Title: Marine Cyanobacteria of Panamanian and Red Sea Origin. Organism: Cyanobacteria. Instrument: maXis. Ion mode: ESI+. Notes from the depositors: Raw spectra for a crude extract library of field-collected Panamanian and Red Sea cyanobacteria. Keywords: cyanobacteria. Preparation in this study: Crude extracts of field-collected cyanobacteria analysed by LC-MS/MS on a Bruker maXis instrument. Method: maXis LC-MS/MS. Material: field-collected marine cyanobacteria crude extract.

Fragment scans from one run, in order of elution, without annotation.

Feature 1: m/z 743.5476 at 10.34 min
```text
711.538:7
712.541:3
739.458:13
740.460:11
741.461:7
741.548:100
743.556:18
```

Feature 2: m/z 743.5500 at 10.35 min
```text
711.536:10
712.538:5
739.462:14
740.456:21
741.458:4
741.548:100
741.648:5
743.554:14
```

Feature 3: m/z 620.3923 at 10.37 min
```text
137.095:51
169.126:29
180.083:100
183.117:36
205.162:26
206.098:33
208.096:23
270.310:23
428.288:23
461.243:31
492.289:28
549.249:32
550.261:81
600.925:24
```

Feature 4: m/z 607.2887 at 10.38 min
```text
447.218:2
460.227:4
461.232:4
462.241:2
505.224:2
506.229:2
519.239:2
533.256:29
534.260:12
535.271:22
536.272:7
537.277:1
578.250:1
607.293:100
```

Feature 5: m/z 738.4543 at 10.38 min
```text
169.123:1
495.380:1
497.346:1
527.410:1
528.410:1
679.474:1
706.432:1
708.448:4
709.448:1
710.452:1
711.541:2
712.541:1
738.461:100
```

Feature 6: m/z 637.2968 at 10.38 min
```text
499.213:8
500.215:19
516.235:9
531.239:24
532.239:13
533.257:10
549.252:34
550.249:18
559.240:15
591.258:13
605.272:12
634.227:13
635.371:9
637.301:100
```

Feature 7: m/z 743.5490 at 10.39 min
```text
711.537:7
712.540:4
739.463:19
740.462:19
741.463:8
741.549:100
743.557:15
```

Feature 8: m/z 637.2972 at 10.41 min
```text
485.229:13
486.198:13
499.203:17
500.217:31
515.249:10
531.239:18
532.240:12
549.247:30
550.257:34
551.269:11
559.236:20
634.230:13
635.245:30
637.303:100
```

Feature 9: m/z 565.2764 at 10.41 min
```text
449.234:9
460.224:9
461.230:14
474.235:7
487.248:13
522.244:10
533.253:40
534.256:23
536.246:8
537.282:7
538.312:7
550.268:9
563.267:30
565.280:100
```

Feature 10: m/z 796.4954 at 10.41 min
```text
184.075:5
199.128:2
230.070:2
313.271:2
389.242:2
481.347:3
483.321:2
487.309:3
566.794:3
741.525:2
742.530:3
766.479:4
767.495:2
796.499:100
```

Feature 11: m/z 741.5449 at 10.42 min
```text
709.457:1
711.536:6
712.541:3
713.539:1
738.458:11
739.461:7
741.549:100
```

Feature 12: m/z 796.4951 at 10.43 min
```text
184.074:4
236.079:1
274.229:1
343.143:1
599.429:1
765.480:2
766.485:3
767.485:1
767.514:2
768.496:1
791.823:1
793.553:2
794.496:1
796.500:100
```

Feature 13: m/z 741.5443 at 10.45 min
```text
191.074:2
197.152:1
204.088:2
262.120:2
363.172:1
381.288:3
542.769:1
709.442:2
711.535:8
712.540:5
738.453:16
739.465:7
739.573:2
741.547:100
```

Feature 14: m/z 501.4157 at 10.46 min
```text
105.069:10
181.098:7
186.119:5
200.150:7
206.127:7
397.344:7
498.328:7
498.461:5
499.348:8
501.421:100
```

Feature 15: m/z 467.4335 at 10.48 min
```text
105.069:12
119.088:9
197.222:9
363.382:10
397.356:11
464.334:9
467.436:100
```

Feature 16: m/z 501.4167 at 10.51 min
```text
105.068:7
164.056:10
204.136:8
285.040:8
484.376:5
499.344:8
501.419:100
```

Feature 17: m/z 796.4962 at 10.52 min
```text
137.095:1
184.076:1
313.271:1
737.517:1
764.476:1
765.465:1
766.489:4
767.494:1
769.582:1
770.575:1
796.502:100
```

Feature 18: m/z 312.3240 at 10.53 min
```text
121.105:6
144.141:5
149.021:4
184.168:5
242.246:15
271.262:7
275.272:10
289.274:5
293.288:10
310.307:36
312.326:100
```

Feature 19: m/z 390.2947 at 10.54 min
```text
375.303:4
387.291:5
388.289:8
390.298:100
```

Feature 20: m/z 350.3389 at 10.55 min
```text
95.087:5
109.099:5
137.092:5
146.841:6
170.156:9
176.050:4
184.168:4
198.182:4
240.232:6
249.147:4
252.233:4
263.235:5
266.244:4
350.341:100
```

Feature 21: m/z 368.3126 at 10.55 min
```text
130.087:35
211.091:8
255.205:6
308.291:14
309.277:6
310.315:8
366.312:5
368.316:100
```

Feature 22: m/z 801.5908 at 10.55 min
```text
769.580:5
770.578:3
797.506:11
798.502:10
799.511:9
799.591:100
801.597:14
```

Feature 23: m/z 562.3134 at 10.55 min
```text
420.231:52
421.233:16
475.249:18
477.261:15
492.216:24
493.259:26
503.245:100
504.247:32
505.227:13
521.254:67
522.257:23
537.249:47
538.247:13
562.316:23
```

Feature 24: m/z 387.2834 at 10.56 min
```text
105.070:9
179.102:9
239.185:10
327.227:7
358.318:7
382.458:9
385.232:23
387.289:100
```

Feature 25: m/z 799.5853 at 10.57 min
```text
111.076:1
127.077:1
137.096:1
152.156:1
164.111:1
184.074:2
390.295:1
535.280:1
766.478:1
769.582:7
770.575:3
796.497:13
797.503:7
799.590:100
```

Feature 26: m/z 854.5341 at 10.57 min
```text
121.100:7
254.019:5
281.092:5
440.308:3
489.326:3
615.888:5
824.522:8
825.541:4
851.434:3
852.556:3
854.537:100
```

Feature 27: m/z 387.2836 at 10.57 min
```text
385.236:22
385.337:7
387.286:100
```

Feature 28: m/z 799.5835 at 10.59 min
```text
134.103:3
184.071:17
201.144:3
204.081:3
390.298:3
431.299:3
503.294:3
769.575:6
770.581:5
795.574:3
796.502:17
797.503:13
797.605:4
799.592:100
```

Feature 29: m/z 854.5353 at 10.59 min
```text
184.074:3
368.218:3
375.135:4
385.249:3
424.277:3
656.465:4
795.574:3
823.549:3
824.525:5
851.615:3
852.646:4
854.542:100
```

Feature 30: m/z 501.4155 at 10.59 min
```text
105.068:15
223.116:8
397.362:9
499.361:12
501.421:100
```
